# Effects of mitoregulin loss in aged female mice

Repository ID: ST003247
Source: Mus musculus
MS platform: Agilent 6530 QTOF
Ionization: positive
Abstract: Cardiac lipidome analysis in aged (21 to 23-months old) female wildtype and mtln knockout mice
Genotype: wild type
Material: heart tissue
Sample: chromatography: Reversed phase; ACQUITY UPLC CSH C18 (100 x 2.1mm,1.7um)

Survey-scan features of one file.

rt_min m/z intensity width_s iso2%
6.95 904.593 2.2e5 6 14
6.95 887.565 3.8e4 6 16
6.96 858.601 1.2e5 8 15
6.99 782.572 1.1e7 8 14
6.99 764.524 5.0e6 6 14
6.99 782.786 7.1e5 7 12
6.99 1528.040 3.6e5 6 47
6.99 1546.087 3.6e5 6 49
6.99 1564.133 3.5e5 6 50
6.99 786.569 5.2e4 5 -
6.99 784.927 3.4e4 6 -
7.02 1590.147 1.5e5 6 47
7.04 810.814 2.6e4 5 -
7.05 808.587 4.4e6 6 15
7.05 1572.109 1.5e5 6 48
7.05 1554.059 1.2e5 5 49
7.05 1616.159 4.4e4 5 44
7.06 705.590 1.1e5 6 9
7.07 1598.135 1.1e5 6 50
7.09 1582.120 1.1e5 4 -
7.09 1540.114 6.5e4 6 -
7.09 1568.155 2.8e4 10 -
7.11 790.570 6.7e6 6 -
7.11 766.560 4.3e5 5 10
7.11 749.533 7.9e4 7 -
7.11 577.519 5.9e4 6 9
7.11 1539.081 3.4e4 6 -
7.12 1548.131 3.1e5 5 50
7.12 794.577 3.1e4 5 -
7.13 758.573 7.3e6 7 13
7.13 758.786 4.3e5 4 11
7.13 1516.135 1.4e5 6 42
7.15 812.553 4.9e4 10 -
7.17 780.555 3.9e4 9 -
7.18 586.439 5.9e4 5 9
7.18 1542.140 3.8e4 10 42
7.18 1578.152 2.7e4 7 -
7.19 717.591 6.7e4 6 10
7.19 1575.148 4.5e4 6 -
7.19 687.560 4.1e4 6 11
7.19 673.544 3.8e4 6 11
7.20 820.589 1.3e6 7 15
7.21 784.588 2.6e6 7 14
7.21 816.592 8.1e5 7 -
7.21 740.524 3.1e5 6 11
7.24 1576.156 2.9e4 9 -
7.25 720.555 1.3e5 6 10
7.25 846.601 5.0e4 6 18
7.26 792.592 2.4e6 8 -
7.27 814.571 4.6e4 6 -
7.31 775.588 2.9e4 4 15
7.33 753.616 2.1e6 6 12
7.33 809.591 6.4e5 8 -
7.33 818.608 4.5e5 7 -
7.33 752.607 1.3e5 7 -
7.33 743.605 2.7e4 6 13
7.34 716.527 1.1e5 6 -
7.36 766.575 1.2e6 6 -
7.36 1501.132 4.9e4 5 42
7.36 1514.080 4.2e4 5 46
7.36 1556.103 2.8e4 6 67
7.36 1532.108 2.6e4 5 48
7.38 748.531 4.4e6 6 13
7.38 1496.052 3.4e5 6 47
7.38 746.571 8.7e4 11 -
7.38 770.515 4.2e4 8 -
7.38 1540.102 2.7e4 6 -
7.41 1526.063 2.9e4 5 44
7.43 796.588 6.1e5 7 13
7.43 778.541 2.8e5 6 13
7.44 1522.066 1.0e5 6 48
7.44 811.604 1.0e5 14 6
7.46 774.547 2.1e6 6 14
7.46 822.602 1.2e5 7 13
7.46 1548.082 8.4e4 5 51
7.51 742.574 3.7e5 6 12
7.51 768.591 2.8e5 6 11
7.52 102.128 1.1e6 11 -
7.52 116.143 2.6e5 24 -
7.52 118.122 4.6e4 10 -
7.52 130.158 3.1e4 24 -
7.53 794.608 4.6e5 5 -
7.53 772.587 2.0e5 5 -
7.53 804.590 1.4e5 11 -
7.53 1194.819 6.0e4 4 34
7.56 856.585 1.0e5 5 14
7.56 1608.142 4.1e4 4 60
7.60 834.606 2.2e7 10 19
7.60 1668.199 1.6e6 7 62
7.60 836.835 2.2e5 5 -
7.62 836.980 9.3e4 8 -
7.63 1558.121 3.4e4 6 48
7.64 724.530 1.8e5 8 -
7.64 1565.199 2.5e4 7 52
7.65 731.610 4.8e5 9 10
7.68 1568.167 2.8e5 5 49
7.68 860.618 5.1e4 7 19
7.68 1584.137 4.2e4 6 50
7.69 750.546 3.3e5 6 -
7.70 734.573 3.9e6 6 12
7.70 1468.132 3.6e4 5 40
7.72 770.605 2.7e4 7 -
7.75 1594.181 1.6e5 6 51
7.75 776.561 8.5e4 6 14
7.75 1494.148 7.4e4 6 42
7.77 760.589 7.6e6 6 14
7.77 102.128 6.0e5 8 -
7.77 760.805 4.4e5 3 -
7.77 757.624 2.8e5 6 12
7.77 1520.166 1.8e5 4 46
7.77 116.144 1.5e5 8 -
7.77 782.570 8.7e4 5 -
7.78 700.529 6.4e4 5 10
7.78 764.583 3.5e4 5 -
7.79 752.555 3.7e4 11 -
7.81 1570.178 1.4e5 4 52
7.81 1552.131 9.2e4 4 57
7.81 1644.191 2.7e4 6 -
7.85 810.605 9.9e6 9 15
7.85 1602.150 3.8e5 7 55
7.85 811.824 3.1e5 8 -
7.85 1620.196 2.5e5 6 55
7.85 812.965 3.5e4 8 -
7.86 792.558 7.5e6 8 15
7.86 1584.104 7.3e5 6 54
7.86 792.773 4.4e5 6 13
7.89 1646.209 6.8e4 7 51
7.90 1628.165 6.1e4 7 47
7.91 836.621 2.2e6 7 16
7.92 1000.566 3.7e4 7 43
7.95 750.546 4.7e4 7 -
7.95 832.585 3.1e4 9 -
7.96 1596.196 6.1e4 6 51
7.96 733.622 2.5e4 7 -
7.97 1578.150 5.3e4 6 52
7.98 818.609 4.2e5 7 -
8.00 786.604 6.1e6 8 14
8.00 786.818 3.7e5 3 -
8.00 1572.196 1.0e5 5 47
8.00 790.603 3.1e4 4 -
8.01 788.826 4.0e4 6 -
8.02 808.585 1.1e5 6 -
8.07 848.620 9.4e5 7 16
8.07 1554.147 4.2e4 5 48
8.09 768.558 2.9e6 6 14
8.09 1536.105 1.9e5 5 46
8.10 745.623 2.8e5 6 10
8.10 790.552 5.8e4 7 -
8.11 794.574 2.7e5 6 -
8.11 718.575 1.7e5 6 -
8.11 1562.116 3.4e4 5 41
8.13 820.623 1.8e5 7 15
8.13 748.587 1.1e5 6 -
8.13 796.598 4.5e4 8 11
8.15 862.633 1.1e5 6 15
8.16 102.128 1.1e6 16 -
8.16 116.143 2.6e5 16 -
8.16 118.122 4.3e4 16 -
8.16 130.159 3.1e4 16 -
8.17 624.640 4.0e4 4 10
8.17 638.656 4.0e4 4 11
8.17 858.598 3.3e4 4 18
8.18 836.619 1.2e6 6 16
8.18 774.602 1.3e5 7 -
8.18 537.536 8.3e4 5 7
8.20 812.619 5.7e5 8 13
8.21 720.591 7.6e4 9 -
8.21 771.637 7.2e4 9 -
8.21 1199.982 4.3e4 5 34
8.26 680.483 4.5e6 8 12
8.26 1342.932 4.3e6 6 46
8.26 750.562 3.8e6 9 16
8.26 663.457 3.2e6 8 12
8.26 776.563 1.6e6 7 -
8.26 778.583 3.9e5 9 16
8.26 1325.903 1.7e5 6 42
8.26 1439.008 1.1e5 6 45
8.26 1552.113 6.0e4 6 48
8.27 764.577 3.8e6 10 16
8.27 736.545 1.8e5 9 13
8.27 1347.906 7.1e4 5 -
8.27 766.801 2.5e4 8 -
8.28 1413.006 7.0e4 10 -
8.28 782.571 2.7e4 30 -
8.29 806.571 1.3e5 7 -
8.29 634.542 7.0e4 6 10
8.29 1348.890 5.5e4 10 13
8.30 824.618 1.4e5 6 13
8.31 746.607 1.3e5 7 13
8.33 850.631 2.6e4 7 17
8.35 708.511 4.1e4 14 13
8.36 685.436 7.9e4 7 11
8.36 701.410 2.4e4 6 19
8.42 796.602 4.0e4 9 -
8.43 794.572 2.1e5 6 -
8.43 800.616 8.0e4 8 14
8.45 658.541 6.8e4 5 18
8.46 770.579 3.6e4 4 -
8.48 838.634 2.4e5 7 14
8.48 862.634 1.7e5 6 16
